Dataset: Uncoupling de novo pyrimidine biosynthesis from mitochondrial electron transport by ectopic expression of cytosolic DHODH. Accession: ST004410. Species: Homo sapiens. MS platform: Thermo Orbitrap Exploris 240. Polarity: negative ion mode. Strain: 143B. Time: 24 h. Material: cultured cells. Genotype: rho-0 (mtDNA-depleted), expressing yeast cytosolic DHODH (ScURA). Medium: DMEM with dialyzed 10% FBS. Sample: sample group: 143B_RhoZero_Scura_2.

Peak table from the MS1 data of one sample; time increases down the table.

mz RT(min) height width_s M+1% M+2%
61.000 3.36 6.3e5 14 - -
190.010 3.39 3.0e5 14 - -
61.997 3.41 8.9e5 32 - -
60.987 3.41 4.8e5 13 - -
226.864 3.41 4.7e5 11 - -
206.047 3.43 2.9e5 33 - -
61.004 3.43 2.4e5 22 - -
71.014 3.44 4.7e5 17 - -
186.046 3.46 9.2e5 4 - -
239.140 3.46 3.8e5 13 - -
315.096 3.50 2.7e5 11 - -
201.088 3.50 2.1e5 8 - -
131.071 3.50 1.6e5 18 - -
204.064 3.52 2.5e5 7 - -
115.076 3.52 2.4e5 24 - -
238.128 3.52 2.3e5 9 - -
148.062 3.52 2.0e5 8 - -
117.019 3.54 3.2e5 7 - -
235.121 3.54 2.5e5 25 - -
169.098 3.54 1.9e5 5 - -
166.994 3.54 1.6e5 14 - -
147.045 3.55 8.3e5 13 - -
165.041 3.55 2.9e5 7 - -
820.571 3.55 2.8e5 16 - -
103.999 3.57 9.6e4 8 - -
143.071 3.60 2.3e5 29 - -
63.993 3.63 2.1e5 10 - -
229.083 3.63 2.1e5 9 - -
328.045 3.63 2.0e5 8 - -
306.058 3.64 3.0e5 7 - -
270.216 3.64 1.6e5 15 - -
355.187 3.66 1.3e5 16 - -
68.996 3.67 1.7e5 8 - -
71.014 3.69 2.9e5 8 - -
96.009 3.69 1.4e5 6 - -
162.982 3.69 1.4e5 7 - -
135.066 3.71 5.2e5 10 - -
273.076 3.71 4.9e5 11 - -
280.079 3.71 4.8e5 17 - -
364.037 3.71 1.8e5 19 - -
285.271 3.71 1.4e5 9 - -
91.040 3.72 7.3e5 13 - -
302.061 3.72 2.8e5 13 - -
205.160 3.72 1.8e5 5 - -
281.161 3.72 1.5e5 5 - -
185.112 3.72 1.0e5 8 - -
269.249 3.74 1.8e5 21 - -
143.108 3.75 2.8e5 50 - -
157.087 3.75 2.1e5 43 - -
76.970 3.75 1.3e5 10 - -
213.013 3.77 7.8e5 17 - -
226.083 3.78 3.3e5 19 - -
199.000 3.78 2.5e5 13 - -
237.092 3.78 2.0e5 12 - -
166.994 3.78 1.5e5 6 - -
190.010 3.81 2.0e5 8 - -
325.184 3.81 1.4e5 7 - -
320.092 3.81 1.2e5 7 - -
60.986 3.83 5.8e5 6 - -
301.042 3.83 3.2e5 20 - -
61.000 3.85 6.1e5 17 - -
162.982 3.85 1.8e5 11 - -
173.093 3.86 1.6e5 21 - -
169.098 3.86 1.3e5 9 - -
60.996 3.88 7.2e5 4 - -
61.000 3.89 5.8e5 6 - -
431.087 3.89 1.5e5 11 - -
126.905 3.91 2.1e5 7 - -
340.126 3.91 1.3e5 6 - -
219.087 3.95 1.8e5 9 - -
74.025 3.97 2.2e5 45 - -
68.996 3.97 1.5e5 11 - -
121.030 3.97 1.1e5 7 - -
280.063 3.99 4.4e5 21 - -
115.076 3.99 1.7e5 20 - -
368.107 4.00 1.1e6 16 18 -
490.147 4.00 4.0e5 24 - -
291.156 4.00 3.7e5 22 - -
428.170 4.00 3.3e5 15 - -
581.109 4.00 2.7e5 23 - -
102.056 4.00 1.3e5 10 - -
519.132 4.02 4.1e5 19 - -
366.166 4.02 2.1e5 8 - -
129.032 4.03 3.8e5 9 - -
457.155 4.03 2.2e5 10 - -
60.981 4.03 2.0e5 13 - -
325.184 4.03 1.8e5 8 - -
199.134 4.03 1.7e5 31 - -
339.122 4.05 1.1e6 27 - -
430.084 4.05 9.6e5 22 - -
176.056 4.05 6.0e5 18 - -
435.173 4.05 3.9e5 13 - -
140.986 4.05 3.4e5 10 - -
295.034 4.05 2.6e5 24 - -
218.080 4.05 2.1e5 9 - -
129.019 4.05 2.0e5 34 - -
579.195 4.05 2.0e5 8 - -
271.228 4.05 1.7e5 25 - -
60.968 4.05 1.5e5 19 - -
227.961 4.08 8.5e5 7 - -
